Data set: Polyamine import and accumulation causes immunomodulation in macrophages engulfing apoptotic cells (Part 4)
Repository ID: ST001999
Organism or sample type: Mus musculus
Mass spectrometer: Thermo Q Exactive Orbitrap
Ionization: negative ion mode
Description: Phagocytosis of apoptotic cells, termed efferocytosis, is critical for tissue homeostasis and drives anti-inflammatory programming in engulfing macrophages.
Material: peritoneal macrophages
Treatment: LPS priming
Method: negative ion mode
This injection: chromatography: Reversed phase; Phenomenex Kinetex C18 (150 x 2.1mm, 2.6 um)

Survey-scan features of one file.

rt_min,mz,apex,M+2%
0.58,450.828,7.6e4,-
0.58,149.011,6.0e4,-
0.58,623.964,5.4e4,-
0.58,236.909,5.4e4,-
0.58,145.049,4.7e4,-
0.58,918.730,4.6e4,-
0.58,119.984,3.7e4,-
0.58,626.804,3.3e4,-
0.58,782.807,3.1e4,-
0.59,744.759,1.3e5,-
0.59,449.974,1.1e5,-
0.59,266.967,8.1e4,-
0.59,293.928,6.6e4,-
0.59,334.879,5.4e4,-
0.59,263.009,5.1e4,-
0.59,238.904,4.6e4,-
0.59,505.988,4.3e4,-
0.59,171.831,4.1e4,-
0.59,276.838,4.1e4,-
0.59,528.827,4.0e4,-
0.59,738.910,3.9e4,-
0.59,226.996,3.8e4,-
0.59,138.066,3.0e4,-
0.59,73.231,2.7e4,-
0.59,684.830,1.2e5,-
0.59,142.974,6.4e4,-
0.59,169.833,6.3e4,-
0.59,512.822,4.8e4,-
0.59,547.950,4.7e4,-
0.59,155.045,4.6e4,-
0.59,151.008,3.2e4,-
0.60,392.904,8.6e4,-
0.60,316.909,7.2e4,-
0.60,136.006,4.9e4,-
0.60,804.788,4.6e4,-
0.60,170.056,4.0e4,-
0.60,202.038,3.6e4,-
0.60,706.812,1.5e5,-
0.60,172.027,8.5e4,-
0.60,728.794,6.3e4,-
0.60,244.022,5.2e4,-
0.60,451.972,5.1e4,-
0.60,179.022,5.1e4,-
0.60,222.938,3.7e4,-
0.60,662.914,3.4e4,-
0.60,116.024,2.7e4,-
0.60,175.061,2.4e4,-
0.61,426.022,1.1e5,-
0.61,254.913,1.1e5,-
0.61,193.034,8.7e4,-
0.61,126.029,8.4e4,-
0.61,149.011,7.7e4,-
0.61,254.902,7.6e4,-
0.61,414.886,7.1e4,-
0.61,286.843,7.1e4,-
0.61,79.965,6.3e4,-
0.61,186.964,6.1e4,-
0.61,176.022,5.2e4,-
0.61,118.013,5.1e4,-
0.61,324.093,4.8e4,-
0.61,180.858,4.1e4,-
0.61,218.932,4.0e4,-
0.61,80.024,4.0e4,-
0.61,152.045,1.4e5,-
0.61,115.013,9.5e4,-
0.61,188.865,9.4e4,-
0.61,127.872,7.6e4,-
0.61,119.024,6.4e4,-
0.61,107.984,5.6e4,-
0.61,226.838,4.2e4,-
0.61,166.061,3.9e4,-
0.61,180.040,2.3e4,-
0.62,356.982,1.5e5,-
0.62,199.969,1.3e5,-
0.62,165.039,1.2e5,-
0.62,159.964,1.2e5,-
0.62,299.985,1.1e5,-
0.62,357.981,1.1e5,-
0.62,161.011,1.0e5,-
0.62,106.013,8.4e4,-
0.62,91.989,5.9e4,-
0.62,188.022,5.7e4,-
0.62,224.842,5.0e4,-
0.62,80.915,1.4e5,-
0.62,138.889,1.3e5,-
0.62,155.864,1.2e5,-
0.62,131.000,9.9e4,-
0.62,190.891,8.6e4,-
0.62,112.003,8.4e4,-
0.62,142.024,5.7e4,-
0.62,190.904,5.5e4,-
0.63,108.901,1.5e5,-
0.63,247.022,1.4e5,-
0.63,105.948,8.5e4,-
0.64,322.967,1.5e5,-
0.64,340.916,1.5e5,-
0.64,406.924,1.5e5,-
0.64,350.963,1.2e5,-
0.64,246.960,1.2e5,-
0.64,158.961,7.9e4,-
0.65,235.019,1.4e5,-
0.65,111.007,9.4e4,-
0.65,83.012,9.3e4,-
0.65,171.026,8.1e4,-
0.65,169.011,5.2e4,-
0.65,95.012,1.3e5,-
0.65,226.056,1.2e5,-
0.65,201.037,1.0e5,-
0.65,343.062,8.5e4,-
0.65,222.061,8.4e4,-
0.65,139.000,8.3e4,-
0.65,73.015,7.6e4,-
0.65,72.016,6.5e4,-
0.65,372.927,5.9e4,-
0.65,88.039,4.9e4,-
0.65,389.068,4.8e4,-
0.65,99.044,4.6e4,-
0.65,416.953,4.3e4,-
0.65,110.043,3.6e4,-
0.66,114.055,1.4e5,-
0.66,137.034,1.3e5,-
0.66,205.052,1.1e5,-
0.66,454.930,6.8e4,-
0.66,388.959,6.5e4,-
0.66,618.935,5.9e4,-
0.66,154.061,3.4e4,-
0.66,130.943,1.5e5,-
0.66,468.945,9.2e4,-
0.66,350.945,6.9e4,-
0.66,171.102,6.6e4,-
0.66,536.933,6.6e4,-
0.66,550.949,5.9e4,-
0.66,354.961,5.7e4,-
0.66,528.966,5.6e4,-
0.66,105.959,5.4e4,-
0.66,183.004,5.2e4,-
0.66,104.017,4.2e4,-
0.66,190.954,3.5e4,-
0.66,183.027,3.2e4,-
0.66,470.961,3.1e4,-
0.67,116.070,1.3e5,-
0.67,368.977,1.2e5,-
0.67,204.970,1.1e5,-
0.67,169.016,1.1e5,-
0.67,385.008,6.8e4,-
0.67,209.999,6.0e4,-
0.67,632.951,5.9e4,-
0.67,120.034,5.2e4,-
0.67,700.939,4.8e4,-
0.67,109.985,4.2e4,-
0.67,714.954,4.0e4,-
0.67,305.040,3.9e4,-
0.67,218.949,3.8e4,-
0.67,637.966,3.7e4,-
0.67,272.958,3.4e4,-
0.67,497.001,3.2e4,-
0.67,150.066,3.2e4,-
0.67,126.055,3.2e4,-
0.67,614.948,3.1e4,-
0.67,370.992,3.0e4,-
0.67,514.950,2.7e4,-
0.67,96.055,3.0e4,-
0.68,398.987,1.2e5,-
0.68,234.981,1.2e5,-
0.68,450.979,1.1e5,-
0.68,157.011,9.9e4,-
0.68,100.984,9.9e4,-
0.68,303.005,9.2e4,-
0.68,286.973,9.1e4,-
0.68,360.989,8.3e4,-
0.68,152.977,7.1e4,-
0.68,221.121,6.6e4,-
0.68,171.001,6.4e4,-
0.68,182.988,5.1e4,-
0.68,299.098,4.9e4,-
0.68,584.939,4.8e4,-
0.68,161.099,4.7e4,-
0.68,221.002,4.3e4,-
0.68,288.989,4.1e4,-
0.68,729.955,3.8e4,-
0.68,696.951,3.6e4,-
0.68,342.978,3.5e4,-
0.68,635.015,3.5e4,-
0.68,114.935,3.3e4,-
0.68,124.039,3.0e4,-
0.68,155.031,2.7e4,-
0.69,608.988,1.3e5,-
0.69,532.982,1.2e5,-
0.69,591.024,1.1e5,-
0.69,614.986,9.8e4,-
0.69,464.959,8.9e4,-
0.69,666.942,8.5e4,-
0.69,577.009,8.3e4,-
0.69,600.970,8.0e4,-
0.69,518.967,7.9e4,-
0.69,613.959,7.7e4,-
0.69,680.957,7.5e4,-
0.69,446.963,7.5e4,-
0.69,382.956,7.4e4,-
0.69,682.973,7.3e4,-
0.69,912.950,6.7e4,-
0.69,553.011,6.6e4,-
0.69,480.990,6.5e4,-
0.69,830.948,6.2e4,-
0.69,695.962,6.2e4,-
0.69,292.002,6.1e4,-
0.69,594.972,5.9e4,-
0.69,128.979,5.8e4,-
0.69,108.005,5.5e4,-
0.69,764.975,5.5e4,-
0.69,762.960,5.4e4,-
0.69,778.991,5.4e4,-
0.69,598.955,5.0e4,-
0.69,432.948,4.8e4,-
0.69,531.956,4.7e4,-
0.69,567.027,4.7e4,-
0.69,300.953,3.9e4,-
0.69,586.974,3.9e4,-
0.69,553.969,3.7e4,-
0.69,267.021,3.5e4,-
0.69,485.023,3.5e4,-
0.69,171.047,3.4e4,-
0.69,576.951,3.4e4,-
0.69,558.960,3.4e4,-
0.69,610.969,3.3e4,-
0.69,538.996,3.3e4,-
0.69,516.951,3.0e4,-
0.69,712.962,2.4e4,-
0.69,601.979,9.8e4,-
0.69,792.971,8.9e4,-
0.69,661.969,7.2e4,-
0.69,579.966,7.1e4,-
0.69,436.964,7.0e4,-
0.69,748.945,7.0e4,-
0.69,844.962,6.0e4,-
0.69,736.965,5.8e4,-
0.69,926.967,5.2e4,-
0.69,796.956,5.1e4,-
0.69,572.958,4.8e4,-
0.69,519.975,4.6e4,-
0.69,546.980,4.5e4,-
0.69,539.972,4.5e4,-
0.69,196.983,4.1e4,-
0.69,538.963,3.9e4,-
0.69,816.932,3.7e4,-
0.69,633.956,3.7e4,-
0.69,802.953,3.5e4,-
0.69,720.951,3.4e4,-
0.69,870.940,3.4e4,-
0.69,471.007,3.0e4,-
0.69,504.951,2.9e4,-
0.69,658.976,2.8e4,-
0.69,532.946,2.7e4,-
0.69,593.020,2.6e4,-
0.69,734.929,2.6e4,-
0.70,546.962,1.0e5,-
0.70,696.989,8.2e4,-
0.70,654.962,6.9e4,-
0.70,587.982,5.1e4,-
0.70,278.986,5.0e4,-
0.70,647.952,4.2e4,-
0.70,568.487,3.9e4,-
0.70,898.934,3.5e4,-
0.70,602.481,2.9e4,-
0.70,807.990,3.4e4,-
0.70,586.954,3.1e4,-
0.70,211.008,2.9e4,-
0.71,567.985,1.2e5,-
0.71,293.011,6.3e4,-
0.71,627.975,4.4e4,-
0.71,725.988,4.2e4,-
0.71,889.991,3.1e4,-
0.71,782.940,3.0e4,-
0.71,561.480,2.7e4,-
0.71,717.974,4.3e4,-
0.71,854.995,3.6e4,-
0.72,141.000,4.5e4,-
0.72,688.955,3.7e4,-
0.72,101.001,3.1e4,-
0.73,85.039,8.9e4,-
0.73,690.991,7.2e4,-
0.73,765.984,5.8e4,-
0.73,697.997,4.6e4,-
0.73,847.986,3.9e4,-
0.73,813.993,3.1e4,-
0.73,672.969,3.1e4,-
0.73,160.060,2.9e4,-
0.73,846.977,2.5e4,-
0.73,710.968,1.1e5,-
0.73,628.964,9.6e4,-
0.73,874.973,7.0e4,-
0.73,956.976,4.8e4,-
0.73,669.962,4.1e4,-
0.73,524.996,2.5e4,-
0.73,151.050,2.1e4,-
0.74,720.011,5.6e4,-
0.74,676.975,5.4e4,-
0.74,223.010,3.8e4,-
0.74,126.055,2.5e4,-
0.74,144.023,2.3e4,-
0.74,265.008,2.0e4,-
0.74,683.981,6.7e4,-
0.74,746.994,4.0e4,-
0.74,127.006,3.6e4,-
0.74,787.997,3.0e4,-
0.74,609.966,2.6e4,-
0.75,649.988,8.7e4,-
0.75,970.993,7.0e4,-
0.75,223.008,5.1e4,-
0.75,802.013,4.4e4,-
0.75,698.979,4.2e4,-
0.75,691.491,4.2e4,-
0.75,635.971,4.2e4,-
0.75,705.991,4.1e4,-
0.75,223.031,4.0e4,-
0.75,822.961,3.9e4,-
0.75,836.976,3.9e4,-
0.75,877.009,3.8e4,-
0.75,833.968,3.5e4,-
0.75,799.976,3.2e4,-
0.75,616.975,3.0e4,-
0.75,773.494,2.1e4,-
0.75,821.003,1.4e5,-
0.75,126.996,1.2e5,-
0.75,620.023,1.2e5,-
0.75,127.005,1.0e5,-
0.75,903.006,9.5e4,-
0.75,82.002,7.3e4,-
0.75,731.990,6.4e4,-
0.75,761.012,6.0e4,-
0.75,772.992,5.4e4,-
0.75,836.007,5.3e4,-
0.75,777.965,4.8e4,-
0.75,590.966,4.3e4,-
0.75,840.979,4.3e4,-
0.75,758.977,4.1e4,-
0.75,720.989,4.1e4,-
0.75,740.957,4.0e4,-
0.75,429.014,3.9e4,-
0.75,780.987,3.8e4,-
0.75,732.492,2.8e4,-
0.75,686.017,2.7e4,-
0.75,773.974,2.7e4,-
0.75,896.981,2.5e4,-
0.75,766.486,2.5e4,-
0.75,881.979,2.4e4,-
0.75,137.023,2.0e4,-
0.76,277.995,5.7e4,-
0.76,754.004,5.3e4,-
0.76,713.003,4.9e4,-
0.76,691.970,3.0e4,-
0.76,843.014,2.9e4,-
0.76,657.976,2.7e4,-
0.77,769.010,1.0e5,-
0.77,615.994,8.5e4,-
0.77,918.983,4.8e4,-
0.77,658.954,4.0e4,-
0.77,754.973,3.8e4,-
0.77,814.976,3.6e4,-
0.77,922.982,3.3e4,-
0.77,918.010,2.8e4,-
0.77,70.338,2.8e4,-
0.77,169.047,2.5e4,-
0.77,790.033,2.4e4,-
0.77,442.991,5.5e4,-
0.77,664.988,4.4e4,-
0.77,727.019,3.7e4,-
0.77,869.999,3.7e4,-
0.77,650.490,3.6e4,-
0.77,843.997,3.4e4,-
0.77,768.020,3.2e4,-
0.77,679.988,2.8e4,-
0.77,855.978,2.4e4,-
0.77,739.980,2.4e4,-
0.78,888.990,1.1e5,-
0.78,672.002,4.7e4,-
0.78,428.976,4.1e4,-
0.78,553.992,4.1e4,-
0.78,795.006,3.8e4,-
0.78,635.038,3.5e4,-
0.78,862.990,2.8e4,-
0.78,848.969,2.5e4,-
0.79,679.009,5.2e4,-
0.79,539.021,4.7e4,-
0.79,732.971,3.7e4,-
0.79,779.999,2.8e4,-
0.79,866.032,2.5e4,-
0.79,766.966,2.3e4,-
0.79,802.995,2.3e4,-
0.79,875.978,1.8e4,-
0.80,731.012,1.2e5,-
0.80,936.998,1.6e4,-
0.80,330.963,2.3e4,-
0.81,828.997,3.7e4,-
0.81,961.046,3.3e4,-
0.81,851.506,1.4e4,-
0.81,727.999,1.9e4,-
0.82,634.038,1.4e5,-
0.82,716.042,9.7e4,-
0.82,851.012,6.9e4,-
